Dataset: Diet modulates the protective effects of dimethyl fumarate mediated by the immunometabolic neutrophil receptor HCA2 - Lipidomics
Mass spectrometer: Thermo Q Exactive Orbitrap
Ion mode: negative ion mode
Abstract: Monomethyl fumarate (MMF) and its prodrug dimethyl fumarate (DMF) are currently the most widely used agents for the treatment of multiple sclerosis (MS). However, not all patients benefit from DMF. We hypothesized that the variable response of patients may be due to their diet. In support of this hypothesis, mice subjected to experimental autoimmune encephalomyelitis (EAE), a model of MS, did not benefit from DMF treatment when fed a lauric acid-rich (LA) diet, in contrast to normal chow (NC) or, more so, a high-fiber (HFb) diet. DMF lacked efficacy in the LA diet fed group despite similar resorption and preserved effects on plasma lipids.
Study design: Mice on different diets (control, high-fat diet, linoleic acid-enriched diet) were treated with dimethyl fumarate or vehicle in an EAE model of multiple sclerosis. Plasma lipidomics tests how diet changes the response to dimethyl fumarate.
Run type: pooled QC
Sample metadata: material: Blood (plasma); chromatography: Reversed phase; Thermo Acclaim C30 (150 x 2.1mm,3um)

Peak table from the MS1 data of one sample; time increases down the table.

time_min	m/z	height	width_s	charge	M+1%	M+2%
21.73	638.827	5.0e4	11	-	-	-
21.73	772.804	4.9e4	17	-	-	-
21.73	888.882	4.9e4	11	-	-	-
21.73	852.816	4.8e4	17	-	-	-
21.73	706.815	4.7e4	17	-	-	-
21.73	594.882	4.6e4	17	-	-	-
21.73	1000.811	4.5e4	11	-	-	-
21.73	570.838	4.4e4	11	-	-	-
21.73	766.862	4.2e4	11	-	-	-
21.73	662.870	4.1e4	14	-	-	-
21.73	1054.781	4.1e4	11	-	-	-
21.73	351.135	3.9e4	17	1	20	40
21.73	500.854	3.9e4	17	-	-	-
21.73	1078.829	3.6e4	14	-	-	-
21.73	780.877	3.6e4	11	-	-	-
21.73	920.805	3.5e4	17	-	-	-
21.73	519.150	3.5e4	20	-	-	-
21.73	908.781	3.5e4	17	-	-	-
21.73	956.869	3.4e4	11	-	-	-
21.73	834.850	3.4e4	17	-	-	-
21.97	705.714	3.4e4	60	1	50	-
22.06	510.882	2.1e5	310	1	9	35
22.06	592.886	1.2e5	308	1	12	32
22.06	497.139	8.5e4	321	1	25	-
22.06	568.842	6.9e4	70	-	-	-
22.06	378.154	6.2e4	32	-	-	-
22.06	442.895	5.9e4	130	-	-	-
22.06	570.839	4.8e4	57	-	-	-
22.06	551.917	3.7e4	318	-	-	-
22.06	527.873	3.4e4	113	-	-	-
22.06	398.952	3.4e4	265	-	-	-
22.10	714.846	3.5e5	307	1	14	-
22.10	646.858	3.5e5	275	-	-	-
22.10	578.870	3.3e5	286	1	10	35
22.10	782.834	2.5e5	368	-	-	-
22.10	850.821	2.3e5	273	-	-	-
22.10	728.862	1.6e5	272	-	-	-
22.10	796.849	1.5e5	336	1	19	35
22.10	660.874	1.3e5	311	-	-	-
22.10	741.865	1.2e5	254	1	31	-
22.10	673.877	1.1e5	336	1	26	-
22.10	605.890	1.1e5	457	-	-	-
22.10	648.856	1.1e5	203	-	-	-
22.10	537.902	1.0e5	413	-	-	-
22.10	784.831	9.8e4	228	-	-	-
22.10	704.819	9.3e4	28	-	-	-
22.10	565.127	8.4e4	397	-	-	-
22.10	701.103	8.2e4	289	-	-	-
22.10	837.078	8.1e4	298	-	-	-
22.10	877.840	7.6e4	329	-	-	-
22.10	524.898	7.6e4	190	-	-	-
22.10	772.807	7.5e4	30	-	-	-
22.10	630.888	7.4e4	115	-	-	-
22.10	698.875	7.2e4	165	1	27	-
22.10	459.328	7.0e4	385	-	-	-
22.10	636.831	6.6e4	76	-	-	-
22.10	905.066	6.4e4	287	-	-	-
22.10	934.826	5.1e4	46	-	-	-
22.10	619.905	5.0e4	246	-	-	-
22.10	687.893	4.9e4	189	-	-	-
22.10	662.872	4.9e4	204	-	-	-
22.10	595.861	4.8e4	80	-	-	-
22.10	638.829	4.8e4	46	-	-	-
22.10	799.824	4.7e4	27	-	-	-
22.10	774.804	4.7e4	42	-	-	-
22.10	731.836	4.7e4	27	-	-	-
22.10	469.914	4.6e4	76	-	-	-
22.10	706.817	4.6e4	102	-	-	-
22.10	663.850	4.6e4	85	-	-	-
22.10	878.854	4.4e4	47	-	-	-
22.10	500.854	4.3e4	29	-	-	-
22.10	848.867	4.2e4	32	-	-	-
22.10	867.812	4.0e4	38	-	-	-
22.10	842.792	3.9e4	91	-	-	-
22.10	786.820	3.7e4	27	-	-	-
22.10	1041.042	3.6e4	40	-	-	-
22.10	919.083	3.6e4	46	-	-	-
22.10	916.856	3.6e4	91	-	-	-
22.10	987.800	3.5e4	43	-	-	-
22.10	780.879	3.4e4	140	-	-	-
22.10	306.919	3.4e4	28	-	-	-
22.10	963.026	3.4e4	46	-	-	-
22.16	864.837	1.3e5	251	1	20	-
22.16	1000.812	1.0e5	243	1	24	-
22.16	766.862	6.3e4	165	-	-	-
22.16	1014.829	4.5e4	51	-	-	-
22.16	1044.754	4.3e4	46	-	-	-
22.16	922.797	4.0e4	28	-	-	-
22.16	712.892	3.7e4	49	-	-	-
22.16	959.849	3.7e4	34	-	-	-
22.16	910.779	3.7e4	28	-	-	-
22.16	990.784	3.7e4	39	-	-	-
22.16	935.799	3.5e4	33	-	-	-
22.16	854.808	3.4e4	42	-	-	-
22.16	984.845	3.4e4	28	-	-	-
22.21	976.768	4.6e4	93	-	-	-
22.28	918.809	1.9e5	344	1	19	37
22.28	716.844	1.2e5	246	-	-	-
22.28	1068.798	9.6e4	242	-	-	-
22.28	809.853	9.0e4	358	1	43	-
